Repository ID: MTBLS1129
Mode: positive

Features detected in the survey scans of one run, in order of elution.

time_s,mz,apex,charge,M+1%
142,574.478,5.0e3,-,-
142,574.682,4.0e3,-,-
142,590.058,4.0e3,2,103
142,705.030,3.0e3,3,117
142,574.885,2.6e3,-,-
142,538.762,2.5e3,-,-
142,717.598,2.3e3,2,120
142,640.082,2.2e3,-,-
142,195.963,2.1e3,-,-
142,386.629,4.9e3,2,31
142,734.301,3.1e3,1,41
142,307.905,2.1e3,-,-
143,139.018,9.5e3,-,-
143,446.260,2.2e3,1,28
143,577.263,8.3e3,1,32
143,441.331,6.4e3,1,28
143,221.169,6.1e3,-,-
143,114.091,4.0e3,-,-
143,220.023,2.5e3,-,-
143,682.042,2.0e3,-,-
143,271.916,2.5e3,-,-
143,145.001,2.3e3,-,-
143,534.288,2.0e3,3,78
144,692.376,4.6e3,3,72
144,509.611,2.1e3,3,83
144,692.044,4.6e3,3,95
144,459.241,3.1e3,-,-
144,304.492,2.4e3,-,-
144,456.235,2.3e3,2,60
144,256.951,2.2e3,-,-
144,272.933,7.6e3,-,-
144,282.907,2.6e3,-,-
144,525.284,2.5e3,3,79
144,597.312,2.2e3,3,97
145,204.124,2.1e3,-,-
145,472.924,2.0e3,3,81
145,261.143,5.7e3,-,-
145,271.913,2.5e3,-,-
145,442.558,1.2e4,3,63
145,126.994,4.4e3,-,-
145,281.058,3.3e3,-,-
146,676.336,3.3e3,-,-
146,547.623,2.2e3,-,-
146,572.284,4.9e3,-,-
146,236.070,4.4e3,-,-
146,429.471,3.8e3,2,52
146,429.721,3.6e3,-,-
146,572.955,2.6e3,-,-
146,272.936,7.1e3,-,-
146,257.979,5.6e3,-,-
146,300.202,3.6e3,-,-
146,124.041,2.3e3,-,-
147,686.316,8.2e3,1,35
147,362.635,5.7e3,2,38
147,321.128,3.7e3,-,-
147,265.196,2.0e3,-,-
147,504.938,3.2e3,3,99
147,241.979,2.4e3,-,-
147,558.289,2.3e3,2,34
147,381.612,2.1e3,2,35
147,278.027,2.6e3,-,-
148,201.110,3.1e3,-,-
148,257.975,5.6e3,-,-
148,218.974,4.3e3,-,-
148,434.874,3.0e3,-,-
148,195.963,2.2e3,-,-
149,506.519,9.5e3,2,33
149,506.268,9.3e3,2,68
149,405.417,4.4e3,-,-
149,282.907,2.8e3,-,-
149,405.622,2.7e3,-,-
149,674.691,2.6e3,3,115
149,515.755,2.5e3,2,81
149,249.918,2.1e3,-,-
149,458.553,3.0e3,3,58
149,516.004,2.3e3,-,-
149,322.083,1.0e4,-,-
149,300.100,2.5e3,-,-
149,384.770,8.6e3,2,43
149,301.119,5.4e3,1,16
149,477.560,4.9e3,3,69
149,274.965,3.2e3,-,-
149,168.565,2.7e3,-,-
150,213.984,4.7e3,-,-
150,323.091,2.0e3,-,-
150,520.240,2.8e3,3,80
151,318.878,1.1e4,-,-
151,88.022,9.5e3,-,-
151,231.908,7.5e3,-,-
151,100.113,6.9e3,-,-
151,77.039,6.0e3,-,-
151,120.079,3.8e3,-,-
151,317.054,2.2e3,-,-
151,361.867,2.1e3,-,-
151,585.375,1.2e4,-,-
151,293.191,4.5e3,-,-
151,364.186,3.2e3,-,-
151,241.976,3.0e3,-,-
151,271.916,2.7e3,-,-
151,307.906,2.1e3,-,-
